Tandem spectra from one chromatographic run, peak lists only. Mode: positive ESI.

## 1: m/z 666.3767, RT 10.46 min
271.209; 72
279.117; 73
335.180; 93
433.158; 54
453.127; 70
509.190; 384
565.253; 194
621.316; 1000

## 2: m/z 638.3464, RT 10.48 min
109.879; 55
175.018; 108
181.027; 115
207.774; 59
293.728; 69
311.295; 53
313.123; 123
337.026; 331
338.030; 188
351.113; 69
369.186; 654
393.090; 435
394.094; 212
470.131; 105
525.186; 172
526.188; 640
547.180; 81
561.208; 204
581.253; 77
582.252; 1000
589.143; 59
590.878; 58

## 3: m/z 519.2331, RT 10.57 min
181.028; 22
203.085; 29
233.096; 407
313.123; 38
331.134; 24
369.186; 126
387.197; 30
463.169; 451
519.232; 1000

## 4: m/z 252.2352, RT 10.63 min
110.137; 93
146.157; 46
149.079; 48
169.870; 119
175.157; 80
176.228; 41
192.119; 99
198.244; 47
207.173; 49
210.202; 127
211.081; 49
217.249; 279
221.187; 59
224.226; 69
234.103; 1000
235.226; 658
243.264; 533

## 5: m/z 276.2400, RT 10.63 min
95.087; 46
105.071; 45
107.087; 63
119.087; 72
121.103; 105
133.103; 75
135.118; 142
147.118; 155
149.134; 161
159.119; 50
161.134; 352
163.150; 141
171.118; 86
175.150; 403
177.129; 46
185.134; 58
189.130; 67
217.197; 259
231.213; 152
241.198; 408
258.224; 46
259.208; 1000

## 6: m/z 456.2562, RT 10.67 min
193.955; 70
227.188; 43
243.978; 49
249.190; 55
290.356; 56
331.369; 44
347.933; 56
353.252; 58
366.331; 73
377.139; 55
393.361; 434
410.427; 587
411.281; 360
412.458; 73
414.117; 61
421.288; 93
427.232; 58
433.459; 66
438.330; 577
439.263; 1000
441.328; 162
447.730; 195

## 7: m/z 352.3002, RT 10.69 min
164.955; 53
193.204; 50
202.078; 46
246.015; 50
250.276; 72
264.255; 72
271.276; 137
275.167; 114
289.325; 101
293.283; 200
296.333; 271
307.276; 382
309.298; 50
310.235; 117
316.366; 148
321.335; 58
334.275; 1000
335.318; 549

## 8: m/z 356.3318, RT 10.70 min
90.119; 86
113.858; 88
115.037; 80
223.935; 101
285.013; 314
286.013; 1000
287.010; 366
319.152; 88

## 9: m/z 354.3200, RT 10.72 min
103.076; 1000
119.071; 49
163.135; 54
285.012; 47

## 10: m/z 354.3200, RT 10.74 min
103.085; 1000
163.134; 54
175.007; 673
175.831; 47
266.962; 398
267.888; 49
282.282; 51
294.179; 46
295.282; 50
309.225; 127
318.309; 44
322.189; 80
336.341; 256
337.311; 467
344.984; 54

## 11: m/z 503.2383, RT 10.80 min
315.155; 698
316.106; 45
353.289; 844
354.105; 51
371.234; 1000
372.229; 67
447.294; 338
458.396; 64
485.371; 156
486.471; 233
487.389; 46

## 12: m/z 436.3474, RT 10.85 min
323.027; 105
373.220; 71
379.321; 49
380.247; 86
391.302; 1000
405.378; 44
418.333; 217
419.355; 113

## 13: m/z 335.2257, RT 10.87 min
113.113; 147
149.008; 274
175.183; 83
177.178; 54
195.161; 65
205.110; 628
223.191; 313
233.275; 94
241.192; 46
249.167; 42
251.274; 115
261.204; 103
271.274; 160
275.173; 82
276.918; 67
279.156; 261
281.163; 57
289.358; 84
303.185; 328
317.266; 1000
318.206; 60
326.780; 107

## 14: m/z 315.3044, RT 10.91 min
95.030; 133
103.137; 123
187.113; 1000
269.193; 291
297.189; 264
298.219; 320

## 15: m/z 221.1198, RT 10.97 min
109.141; 139
119.096; 47
123.117; 40
137.118; 181
151.148; 253
165.206; 624
167.010; 62
174.993; 118
179.133; 445
185.208; 43
193.146; 375
202.180; 66
203.220; 1000

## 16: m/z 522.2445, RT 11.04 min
337.026; 97
393.090; 1000
421.122; 731
449.154; 179
477.184; 937

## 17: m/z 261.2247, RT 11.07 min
121.075; 49
135.057; 75
147.038; 54
149.113; 111
159.075; 40
161.073; 65
163.095; 160
173.109; 70
177.130; 73
180.942; 41
187.104; 54
233.203; 44
243.205; 1000

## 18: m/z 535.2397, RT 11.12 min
184.947; 145
255.249; 224
278.312; 129
281.072; 272
325.168; 130
433.530; 140
441.721; 164
450.255; 147
467.332; 471
472.680; 187
476.984; 116
491.765; 114
494.515; 130
503.194; 491
506.746; 146
507.346; 209
517.247; 984
518.417; 1000
519.294; 997
525.823; 171
526.924; 490
529.203; 158

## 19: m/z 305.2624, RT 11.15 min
107.022; 48
119.034; 67
133.106; 59
151.102; 485
155.161; 47
179.001; 271
193.140; 64
217.065; 90
243.280; 96
245.144; 157
249.010; 228
251.087; 45
273.137; 474
277.251; 64
287.143; 1000
288.292; 764
289.122; 42
296.166; 88

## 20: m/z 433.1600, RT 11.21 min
215.124; 70
223.028; 96
244.947; 112
279.073; 333
320.936; 692
321.998; 42
322.908; 202
335.109; 89
377.079; 1000
415.348; 49
416.265; 42

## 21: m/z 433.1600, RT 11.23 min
215.150; 118
223.032; 93
244.998; 145
279.112; 382
320.992; 558
322.973; 143
335.162; 76
377.127; 1000
388.225; 46
415.342; 40
416.342; 45

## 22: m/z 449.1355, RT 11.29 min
98.986; 11
99.027; 205
120.983; 11
147.118; 67
161.134; 9
166.995; 14
178.994; 16
179.050; 15
181.010; 22
189.166; 11
197.005; 69
215.085; 10
242.967; 15
257.042; 19
260.977; 107
313.105; 16
337.004; 27
337.036; 13
354.197; 11
369.169; 40
393.068; 69
449.135; 1000

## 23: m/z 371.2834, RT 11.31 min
116.969; 213
163.150; 44
181.161; 61
195.038; 1000
227.166; 200
245.177; 447
268.953; 73
281.214; 147
285.013; 56
299.225; 239
311.000; 74
329.011; 56
371.288; 61

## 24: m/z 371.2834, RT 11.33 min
227.115; 53
259.156; 92
281.190; 47
299.161; 1000
328.955; 115
353.224; 503
355.020; 369

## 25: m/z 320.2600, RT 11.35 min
123.091; 62
164.052; 52
174.030; 96
197.208; 88
204.257; 84
250.231; 54
256.147; 43
257.235; 233
260.217; 239
263.185; 47
275.211; 82
277.205; 55
285.213; 284
292.286; 148
302.200; 801
303.257; 1000
304.136; 94

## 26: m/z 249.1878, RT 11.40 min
109.134; 113
119.126; 50
133.038; 90
135.164; 96
139.132; 146
149.040; 104
151.174; 69
153.125; 233
161.126; 186
165.106; 141
167.079; 52
175.125; 122
179.073; 105
189.139; 616
193.077; 384
203.127; 827
207.169; 303
213.128; 203
217.117; 135
221.151; 148
231.170; 1000
231.931; 79

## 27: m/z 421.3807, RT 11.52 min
193.218; 59
215.081; 47
222.136; 1000
222.744; 47
262.172; 41
271.226; 91
313.358; 43
314.131; 63
333.331; 101
337.045; 58
343.215; 62
347.382; 73
349.319; 43
361.249; 120
363.141; 67
365.197; 183
376.216; 210
378.086; 64
393.180; 491
403.324; 811
404.249; 540
412.504; 98

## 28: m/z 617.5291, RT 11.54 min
233.171; 140
320.310; 457
418.279; 291
462.421; 174
491.656; 172
533.186; 173
536.183; 161
542.188; 168
551.361; 142
554.861; 338
557.402; 326
559.220; 286
573.702; 244
583.985; 255
585.339; 582
586.367; 145
589.229; 206
590.150; 287
599.336; 616
600.208; 1000
601.102; 217
608.965; 324

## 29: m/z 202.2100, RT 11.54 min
101.091; 9
202.209; 1000

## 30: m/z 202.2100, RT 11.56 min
88.117; 1000
102.119; 524
110.047; 56
114.081; 140
116.151; 238
145.050; 71
200.074; 87

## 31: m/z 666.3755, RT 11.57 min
271.208; 57
279.117; 89
335.180; 99
433.158; 46
453.126; 53
509.190; 352
565.254; 154
621.316; 1000

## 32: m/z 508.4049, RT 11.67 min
121.076; 46
166.013; 56
166.084; 46
172.076; 50
181.921; 40
223.054; 1000
241.064; 104
279.117; 288
297.128; 99
318.010; 47
337.389; 54
356.392; 49
360.862; 61
397.063; 114
453.127; 687
471.328; 44
483.676; 50

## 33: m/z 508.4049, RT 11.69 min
200.169; 42
222.975; 88
279.193; 44
309.068; 67
449.032; 115
453.100; 1000
463.206; 92
490.368; 192
491.310; 160
499.413; 58

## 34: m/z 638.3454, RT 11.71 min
200.203; 63
337.028; 46
393.091; 90
394.096; 61
481.174; 48
525.187; 59
526.190; 278
581.249; 160
582.252; 1000

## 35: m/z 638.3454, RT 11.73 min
526.168; 50
581.340; 109
582.235; 1000
583.207; 67
621.372; 187

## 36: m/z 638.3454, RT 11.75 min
526.352; 66
581.325; 139
582.308; 1000
583.214; 63
620.426; 57
621.367; 172

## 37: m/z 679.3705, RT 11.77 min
266.264; 248
275.171; 341
357.287; 267
369.064; 313
393.134; 317
478.105; 243
514.095; 200
541.406; 338
548.599; 210
549.469; 180
565.314; 191
568.216; 180
579.387; 229
593.896; 274
616.234; 473
635.134; 284
643.338; 223
644.366; 284
647.378; 358
660.075; 461
661.069; 860
662.403; 1000

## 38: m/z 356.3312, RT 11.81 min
103.041; 71
169.093; 85
199.098; 82
267.104; 108
267.915; 416
269.132; 190
282.176; 92
285.083; 81
293.331; 102
296.102; 321
297.241; 95
300.233; 173
311.227; 744
311.892; 88
314.211; 71
324.289; 147
326.145; 126
328.211; 145
338.242; 767
339.201; 1000
339.930; 80
347.828; 76

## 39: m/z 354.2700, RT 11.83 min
103.087; 1000
175.178; 460
225.101; 51
266.962; 338
282.258; 283
295.044; 48
298.331; 42
308.313; 78
309.245; 513
318.267; 203
336.273; 668
337.201; 593
345.714; 88

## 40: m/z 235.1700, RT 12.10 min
121.054; 44
135.103; 50
151.105; 58
161.096; 52
179.132; 398
192.946; 181
217.141; 1000

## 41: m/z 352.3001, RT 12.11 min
124.964; 469
132.004; 545
163.874; 524
186.075; 443
282.164; 1000
325.840; 521

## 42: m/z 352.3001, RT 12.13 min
124.005; 66
164.819; 254
231.182; 142
233.255; 95
271.330; 89
275.016; 140
278.129; 75
280.062; 67
282.289; 76
285.298; 78
289.327; 131
292.013; 143
292.979; 137
294.128; 99
303.243; 75
306.143; 83
307.266; 413
316.246; 325
317.349; 851
320.205; 181
334.260; 879
335.277; 1000

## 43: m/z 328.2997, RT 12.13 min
98.985; 1000
136.905; 101
203.976; 114
234.043; 156
242.935; 95
252.052; 112
259.914; 80
278.126; 91
283.286; 164
324.293; 100

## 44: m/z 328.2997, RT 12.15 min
175.021; 131
176.985; 43
243.155; 52
250.957; 571
251.968; 229
252.950; 1000
254.159; 44
265.149; 81
268.186; 86
282.312; 50
283.242; 289
293.170; 41
296.147; 67
310.186; 305
311.211; 398

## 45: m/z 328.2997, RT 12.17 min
174.923; 155
177.001; 107
251.004; 582
252.029; 224
252.949; 1000
253.852; 83
282.334; 66
283.218; 331
292.196; 47
299.021; 65
310.177; 215
311.264; 381

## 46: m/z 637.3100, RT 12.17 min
393.090; 75
525.185; 213
581.249; 1000
637.312; 380

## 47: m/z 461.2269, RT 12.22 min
165.033; 83
241.065; 27
297.128; 43
353.191; 442
405.164; 163
461.226; 1000

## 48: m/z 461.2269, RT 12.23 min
353.217; 1000
405.204; 973

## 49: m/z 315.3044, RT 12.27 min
93.952; 102
109.102; 152
139.113; 204
147.084; 201
159.119; 153
187.114; 1000
199.112; 131
203.128; 130
226.031; 108
269.194; 278
286.975; 136
297.187; 248
297.226; 160
298.221; 276

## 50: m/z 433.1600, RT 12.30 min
209.008; 40
210.936; 106
215.115; 108
223.119; 89
245.000; 89
279.102; 265
319.023; 88
320.965; 968
322.082; 61
322.930; 439
335.246; 89
377.097; 1000
416.252; 68

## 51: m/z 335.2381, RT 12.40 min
149.005; 232
177.160; 74
195.201; 163
197.184; 65
205.059; 362
223.218; 142
233.129; 95
243.170; 62
245.282; 52
247.171; 61
259.212; 53
269.273; 55
271.273; 70
277.249; 276
279.189; 197
289.291; 278
299.250; 97
303.232; 186
307.330; 208
317.306; 1000
318.189; 127
326.688; 105

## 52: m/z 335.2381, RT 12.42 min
95.080; 76
148.981; 155
183.148; 68
195.050; 416
205.021; 236
222.983; 126
237.248; 103
247.155; 88
251.102; 105
263.154; 141
275.217; 132
277.229; 369
278.079; 69
278.947; 122
289.252; 105
293.170; 69
299.302; 144
303.215; 153
307.111; 139
317.175; 1000
318.007; 245
320.844; 93

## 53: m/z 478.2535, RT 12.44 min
195.052; 58
269.182; 53
328.242; 97
338.103; 72
361.224; 58
364.184; 122
374.196; 77
384.267; 52
392.860; 62
415.374; 96
420.278; 80
422.130; 563
433.391; 138
443.378; 95
449.047; 90
450.116; 159
460.339; 406
461.195; 1000
462.184; 57
468.372; 54
469.910; 73
470.539; 129

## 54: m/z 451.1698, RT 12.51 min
331.217; 55
387.198; 682
395.097; 1000
433.164; 607

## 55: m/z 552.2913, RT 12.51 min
387.197; 146
395.106; 197
433.159; 107
451.169; 1000

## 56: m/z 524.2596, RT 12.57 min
179.049; 137
221.016; 64
239.211; 58
361.385; 60
451.180; 717
461.258; 135
462.453; 67
464.161; 70
466.403; 74
467.796; 69
469.143; 1000
474.368; 64
478.744; 103
479.660; 68
482.154; 208
489.307; 166
492.412; 73
504.369; 62
505.477; 59
506.234; 718
507.171; 512
508.661; 59

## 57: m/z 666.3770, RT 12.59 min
142.124; 104
160.135; 53
271.208; 66
279.117; 74
335.180; 94
453.127; 65
509.190; 352
565.253; 148
621.316; 1000

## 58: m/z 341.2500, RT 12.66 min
251.163; 76
278.239; 71
293.243; 208
296.257; 92
306.255; 51
323.241; 103
324.236; 1000

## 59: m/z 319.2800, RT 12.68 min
123.137; 103
151.090; 280
173.098; 43
191.081; 87
193.147; 50
203.207; 101
208.893; 50
217.255; 44
239.150; 48
247.077; 88
257.240; 67
259.194; 207
263.039; 482
273.304; 163
274.083; 55
275.220; 118
277.198; 75
283.356; 200
287.077; 43
291.246; 45
301.080; 1000
302.066; 298

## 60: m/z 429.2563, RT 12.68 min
98.985; 1000
149.046; 168
167.057; 80
208.955; 132
233.154; 41
324.988; 46
341.022; 137
359.032; 350
383.296; 74

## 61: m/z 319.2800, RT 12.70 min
151.125; 249
177.177; 62
189.236; 95
191.069; 69
203.152; 59
209.250; 175
235.212; 97
241.281; 84
247.178; 91
257.250; 104
259.111; 198
261.066; 66
263.279; 339
273.270; 372
275.263; 116
276.896; 49
283.331; 130
287.224; 245
301.196; 1000
302.143; 289
304.114; 63
310.773; 50

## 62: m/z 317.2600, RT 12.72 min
123.018; 98
155.075; 71
175.149; 122
177.031; 70
205.156; 65
233.231; 83
245.169; 127
256.312; 77
257.300; 96
259.183; 113
261.196; 267
271.249; 259
272.208; 85
275.144; 105
285.196; 180
289.104; 70
298.139; 76
299.322; 1000
300.313; 232
301.242; 99
307.703; 241
308.311; 123

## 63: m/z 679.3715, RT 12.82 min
309.280; 355
321.209; 95
325.363; 142
329.210; 82
387.413; 79
409.388; 106
453.120; 171
504.138; 139
558.373; 162
567.389; 186
575.533; 144
581.557; 84
591.455; 258
598.277; 94
611.459; 116
617.176; 124
619.508; 168
623.364; 323
634.942; 82
643.345; 87
661.326; 1000
662.571; 329

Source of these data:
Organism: Mus musculus
MS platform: LTQ Orbitrap Velos
Preparation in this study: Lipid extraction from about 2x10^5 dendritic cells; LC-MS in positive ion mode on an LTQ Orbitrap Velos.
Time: 8 h
Treatment: mock inoculum
Material: dendritic cells
Method: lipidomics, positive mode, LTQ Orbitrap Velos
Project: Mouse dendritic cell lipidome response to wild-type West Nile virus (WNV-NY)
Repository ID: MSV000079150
